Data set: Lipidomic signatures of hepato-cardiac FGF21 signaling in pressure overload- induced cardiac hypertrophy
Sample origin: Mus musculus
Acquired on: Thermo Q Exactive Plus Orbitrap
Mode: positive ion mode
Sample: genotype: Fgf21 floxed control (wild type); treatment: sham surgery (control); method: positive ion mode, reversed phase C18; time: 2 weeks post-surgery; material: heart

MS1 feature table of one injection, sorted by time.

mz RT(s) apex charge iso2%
814.5703 451 1.7e6 1 -
169.1696 451 1.6e6 - -
702.4923 451 7.6e5 2 -
238.2273 451 2.2e5 - -
494.8809 451 1.7e5 - -
653.5510 451 1.3e5 1 -
911.5595 451 1.2e5 - -
850.6423 452 9.3e5 1 18
889.5792 452 9.2e5 1 18
744.5541 452 6.4e5 1 -
703.4957 452 3.2e5 - -
906.5831 452 2.8e5 1 -
867.6586 452 1.5e5 1 48
864.6220 452 1.2e5 1 -
868.6418 452 1.1e5 1 -
890.5611 452 9.4e4 - -
800.5176 452 8.3e4 - -
432.2950 452 8.0e4 - -
769.5943 452 8.0e4 - -
948.6523 452 7.3e4 - -
334.2216 452 7.0e4 - -
198.2714 452 6.8e4 - -
788.5227 453 5.1e5 - -
625.5190 453 3.6e5 1 -
853.6410 453 2.7e5 1 -
830.5460 453 1.8e5 - -
305.3025 453 1.5e5 - -
346.3096 453 1.5e5 - -
270.3149 453 8.2e4 - -
242.2837 454 1.1e5 - -
181.1220 454 6.9e4 - -
851.6264 454 6.8e4 - -
1482.0502 455 2.7e5 1 41
700.5281 455 1.9e5 1 -
777.5634 455 1.8e5 - -
856.5803 455 1.7e5 1 -
341.3043 455 1.1e5 - -
460.2685 455 1.1e5 - -
210.1961 456 2.6e5 - -
605.5412 456 2.1e5 - -
738.5042 456 2.0e5 1 -
892.6527 456 1.4e5 - -
496.4203 456 9.4e4 - -
866.6365 458 3.6e5 1 -
803.6263 458 1.2e5 - -
362.2681 458 7.4e4 - -
575.5028 460 3.7e5 1 -
514.5340 460 1.7e5 - -
779.0685 460 1.7e5 2 -
172.1886 460 1.6e5 - -
1432.0346 460 1.2e5 - -
1495.0900 462 2.6e5 - -
519.7136 462 2.3e5 3 -
226.1797 462 1.0e5 - -
327.2522 462 9.3e4 - -
167.1064 462 8.8e4 - -
416.2999 462 6.9e4 - -
526.2923 464 1.2e6 1 7
849.6465 464 1.1e6 - -
508.2816 464 1.1e6 1 -
364.2602 464 4.7e5 1 -
385.2729 464 4.5e5 1 -
788.5949 464 3.2e5 - -
656.5235 464 3.1e5 1 -
187.2556 464 1.9e5 - -
863.6632 464 1.8e5 - -
730.5019 464 1.8e5 - -
786.4841 464 1.5e5 - -
749.1958 464 1.4e5 - -
389.3963 464 1.3e5 - -
187.2532 464 8.9e4 - -
641.5501 465 4.2e5 1 -
918.6042 465 2.7e5 - -
717.5628 465 2.3e5 - -
762.5409 465 2.3e5 1 -
910.6317 465 1.8e5 1 -
327.0074 465 1.1e5 - -
850.5390 465 8.8e4 - -
191.5584 465 8.4e4 - -
600.4680 465 7.1e4 - -
191.5567 465 6.9e4 - -
239.1273 465 6.7e4 - -
824.6270 466 3.2e5 1 -
1494.0880 466 2.7e5 - -
195.1225 466 1.8e5 - -
802.5735 466 1.7e5 - -
849.6285 466 1.5e5 - -
438.2973 466 9.8e4 - -
520.3823 466 7.0e4 - -
334.1852 466 6.8e4 - -
754.5370 467 1.7e5 - -
302.3047 467 9.2e4 - -
540.4466 467 8.5e4 - -
237.1481 467 6.9e4 - -
1490.0552 468 5.6e5 1 46
843.5842 468 4.0e5 1 -
731.5147 468 1.0e5 1 -
684.5558 468 9.3e4 - -
867.5842 468 7.6e4 - -
193.1221 468 7.5e4 - -
171.1489 469 6.3e5 - -
173.2010 469 2.2e5 - -
826.5558 469 1.9e5 1 -
913.6621 469 1.2e5 1 -
452.3940 469 1.0e5 - -
369.4278 469 8.8e4 - -
420.2586 469 8.5e4 - -
556.5299 469 8.2e4 - -
227.2113 469 7.6e4 - -
542.5656 469 7.0e4 - -
153.0908 469 6.6e4 - -
627.5342 470 3.3e5 1 -
860.5953 470 2.5e5 1 -
682.5403 470 1.2e5 - -
228.1954 470 1.1e5 - -
486.3549 470 1.1e5 - -
185.1646 470 7.8e4 - -
425.4903 470 7.6e4 - -
503.3191 470 6.6e4 - -
800.5191 471 3.5e5 1 -
637.5191 471 2.8e5 1 -
788.5581 471 1.4e5 - -
852.6491 471 1.3e5 - -
871.6163 471 1.2e5 1 -
474.2841 471 1.2e5 - -
402.2842 471 9.8e4 - -
885.6329 471 9.7e4 - -
244.1903 471 9.3e4 - -
556.4413 471 9.1e4 - -
927.6776 471 8.9e4 - -
850.6236 471 8.3e4 - -
500.3704 471 7.1e4 - -
865.6428 473 2.0e5 - -
879.6565 473 1.2e5 - -
637.4913 473 9.6e4 - -
476.3213 473 9.2e4 - -
760.5273 473 8.7e4 - -
858.5983 473 7.9e4 - -
534.7237 474 3.3e5 3 -
601.5189 474 2.1e5 1 -
424.4868 474 2.1e5 - -
836.5880 474 1.5e5 - -
482.4045 474 1.4e5 - -
756.5283 474 1.2e5 - -
829.6406 474 9.2e4 - -
390.2843 474 7.8e4 - -
801.0792 476 4.0e5 2 -
630.5093 476 2.0e5 - -
222.1485 476 1.1e5 - -
416.3727 476 8.7e4 - -
376.2687 476 8.6e4 - -
290.1592 476 8.0e4 - -
211.1326 476 7.9e4 - -
861.6468 477 1.1e6 1 16
633.5238 477 7.1e5 1 13
274.2734 477 3.3e5 - -
854.6367 477 3.1e5 1 -
338.3409 477 2.0e5 - -
736.5288 477 1.8e5 1 -
158.1537 477 1.5e5 - -
152.0704 477 1.3e5 - -
390.2760 477 1.2e5 - -
318.1905 477 1.2e5 - -
432.2797 477 1.1e5 - -
330.3360 477 9.4e4 - -
847.6298 477 9.4e4 - -
875.6436 477 8.9e4 - -
788.6155 477 7.1e4 - -
246.2423 477 6.7e4 - -
653.5499 477 6.7e4 - -
804.5539 478 1.7e6 1 -
875.6626 478 5.5e5 1 22
838.5594 478 5.2e5 1 11
534.3891 478 4.1e5 1 -
240.2429 478 3.2e5 - -
818.5654 478 1.6e5 1 -
844.6188 478 1.3e5 - -
222.1121 478 1.2e5 - -
182.1650 478 1.1e5 - -
840.6210 478 8.9e4 - -
176.1279 478 8.7e4 - -
348.3253 478 8.3e4 - -
302.1955 478 7.7e4 - -
789.5609 478 7.4e4 - -
330.2632 478 7.1e4 - -
756.5910 478 6.6e4 - -
718.5751 480 1.7e6 1 12
814.5563 480 7.2e5 1 13
740.6039 480 6.0e5 1 -
225.1311 480 2.9e5 - -
812.4977 480 2.6e5 1 -
502.3156 480 1.8e5 - -
868.6537 480 1.7e5 1 -
516.3315 480 1.0e5 - -
401.2942 480 8.4e4 - -
183.0779 480 6.8e4 - -
194.1173 481 5.2e5 - -
1209.7833 481 1.8e5 1 30
290.2683 481 1.2e5 - -
462.3056 481 8.2e4 - -
430.3885 481 7.6e4 - -
546.3997 481 7.4e4 - -
524.8694 481 6.9e4 - -
880.6542 481 1.5e5 1 -
362.3683 481 1.3e5 - -
444.2951 481 6.7e4 - -
864.6213 482 1.5e5 - -
332.2062 482 1.0e5 - -
814.5729 483 1.8e5 - -
178.1588 483 1.6e5 - -
364.2322 483 1.2e5 - -
169.0857 483 1.1e5 - -
376.2323 483 1.0e5 - -
818.5079 483 8.7e4 1 -
344.2272 484 1.7e5 - -
214.2274 484 1.3e5 - -
362.2166 484 1.1e5 - -
390.2480 484 1.0e5 - -
334.2216 484 9.4e4 - -
406.2793 484 8.5e4 - -
386.2531 484 7.2e4 - -
591.5344 485 2.6e5 1 -
780.5751 485 1.5e5 1 -
208.1329 485 1.1e5 - -
625.5192 485 1.0e5 1 -
840.5870 485 1.0e5 1 -
320.2061 485 8.6e4 - -
182.1901 485 7.3e4 - -
358.2581 485 6.7e4 - -
356.2425 485 6.6e4 - -
171.1853 487 1.1e6 - -
772.5276 487 5.0e5 1 -
788.5205 487 5.0e5 - -
368.4243 487 2.4e5 - -
184.1806 487 2.3e5 - -
178.1224 487 1.8e5 - -
828.5514 487 1.4e5 1 -
853.6418 487 1.3e5 - -
805.6420 487 1.2e5 - -
388.2686 487 1.2e5 - -
837.6472 487 1.1e5 - -
360.2374 487 9.9e4 - -
432.2950 487 9.6e4 - -
348.2374 487 8.8e4 - -
270.3149 487 8.4e4 - -
609.5242 487 7.9e4 - -
867.6588 487 7.8e4 - -
362.2529 487 7.8e4 - -
284.2062 487 7.6e4 - -
706.5408 488 3.5e5 1 -
800.6283 488 3.3e5 1 -
848.6137 488 2.4e5 1 -
754.5391 488 2.1e5 1 -
719.6052 488 1.2e5 - -
378.2480 488 1.0e5 - -
229.2270 488 9.4e4 - -
316.2112 488 7.4e4 - -
186.0578 489 6.0e5 - -
458.3754 489 2.5e5 1 32
826.6437 489 1.5e5 1 -
374.2530 489 9.9e4 - -
392.2636 489 8.1e4 - -
540.4467 489 8.1e4 - -
180.1016 489 7.7e4 - -
436.3416 489 6.9e4 - -
632.5249 490 5.1e5 - -
764.5574 490 5.0e5 1 -
789.5239 490 2.5e5 - -
162.0758 490 1.7e5 - -
346.2217 490 1.3e5 - -
886.6325 490 1.0e5 1 -
418.2793 490 9.5e4 - -
366.2480 490 9.4e4 - -
894.6403 490 8.3e4 - -
288.1800 490 6.9e4 - -
164.1432 491 4.3e5 1 -
655.5662 491 1.5e5 1 -
460.2684 491 1.4e5 - -
180.1380 491 1.3e5 - -
404.2637 491 1.2e5 - -
660.5567 491 8.8e4 - -
446.3106 491 8.4e4 - -
699.1567 491 7.5e4 - -
388.2112 491 6.9e4 - -
879.6212 492 1.8e5 1 -
935.6843 492 1.5e5 1 -
932.6215 492 1.1e5 1 -
781.5563 492 1.0e5 - -
352.2323 492 9.7e4 - -
770.5615 492 8.8e4 - -
227.1750 492 7.3e4 - -
448.2898 492 7.0e4 - -
330.2268 492 6.7e4 - -
212.2118 493 2.9e5 - -
629.5504 493 2.6e5 1 -
921.6686 493 2.4e5 1 -
830.6387 493 2.2e5 1 -
826.5741 493 1.7e5 1 -
286.3098 493 1.0e5 - -
798.6186 493 8.2e4 - -
906.6049 493 7.7e4 - -
478.3887 493 7.5e4 - -
863.6456 493 6.7e4 - -
852.6574 494 4.4e5 1 14
283.1745 494 1.3e5 - -
656.5249 494 9.3e4 1 -
699.4908 494 8.0e4 3 -
388.2534 495 1.2e5 - -
799.5455 495 9.8e4 - -
798.5413 495 9.6e4 - -
344.2426 495 7.7e4 - -
300.1439 495 7.0e4 - -
385.2729 496 2.8e5 - -
153.1384 496 2.3e5 - -
832.5630 496 1.3e5 - -
675.5153 496 7.9e4 - -
892.6533 496 1.2e6 1 -
779.6142 496 4.9e5 1 -
746.5096 496 2.5e5 - -
780.5524 496 2.2e5 - -
152.1068 496 1.5e5 - -
535.8758 496 1.3e5 - -
710.0031 496 9.2e4 - -
476.3062 496 7.0e4 - -
390.3101 497 4.9e5 2 -
872.5557 497 3.3e5 - -
878.6375 497 2.3e5 - -
851.5895 497 2.0e5 - -
566.2873 497 1.3e5 - -
806.6005 499 1.3e6 1 -
800.5587 499 1.0e6 1 -
732.5566 499 9.6e5 1 -
771.6004 499 2.7e5 - -
674.5120 499 2.6e5 - -
208.7705 501 6.8e5 - -
208.5222 502 4.0e5 - -
833.6040 503 9.3e5 - -
834.8668 503 5.6e5 - -
209.0242 503 4.4e5 - -
836.3859 505 4.6e5 - -
863.0563 505 3.8e5 - -
226.1196 506 2.6e5 - -
804.5561 507 3.0e5 - -
208.7706 508 7.7e5 - -
833.8122 508 6.6e5 - -
195.5448 508 2.6e5 - -
834.9980 508 2.5e5 - -
780.5908 509 5.5e5 1 -
774.5898 509 2.7e5 - -
510.2972 509 2.4e5 - -
528.3073 509 2.0e5 - -
768.5528 511 1.7e6 1 14
808.5849 512 9.2e5 - -
819.6121 512 7.7e5 - -
1465.1647 512 2.8e5 1 -
767.5778 512 2.5e5 - -
805.5945 512 2.5e5 - -
526.4309 512 1.7e5 - -
892.6312 512 1.6e5 - -
687.5753 512 1.0e5 - -
1484.1023 514 1.7e6 1 44
574.9176 514 4.7e5 2 -
195.5467 514 4.5e5 - -
696.5785 514 3.5e5 - -
772.5243 514 3.2e5 - -
789.7659 514 2.9e5 - -
832.5869 514 2.1e5 - -
163.0750 514 2.0e5 - -
195.6847 514 1.9e5 - -
816.5900 514 1.8e5 - -
161.1071 514 1.7e5 - -
616.4630 514 1.4e5 - -
780.5531 515 1.4e6 1 -
171.1489 515 6.3e5 - -
1478.1497 515 3.8e5 1 46
195.6602 515 2.3e5 - -
440.3576 515 1.6e5 - -
846.5956 515 1.4e5 - -
283.1745 515 1.4e5 - -
1223.8641 515 1.2e5 - -
183.1014 515 8.8e4 - -
346.2216 515 8.8e4 - -
1496.1033 515 8.4e4 - -
790.7733 516 5.5e5 1 -
173.2010 516 2.5e5 - -
894.6584 516 1.6e5 - -
1458.0860 516 1.5e5 1 -
859.5895 516 1.4e5 - -
222.1484 516 1.1e5 - -
809.5894 516 4.6e5 - -
856.5609 516 2.7e5 - -
150.1275 516 2.3e5 - -
367.8092 516 1.5e5 - -
399.2499 516 1.5e5 - -
733.9160 516 1.3e5 - -
298.1854 516 9.9e4 - -
797.5874 516 9.6e4 - -
817.5932 516 9.1e4 - -
792.6202 518 5.1e5 1 -
872.5545 518 3.3e5 - -
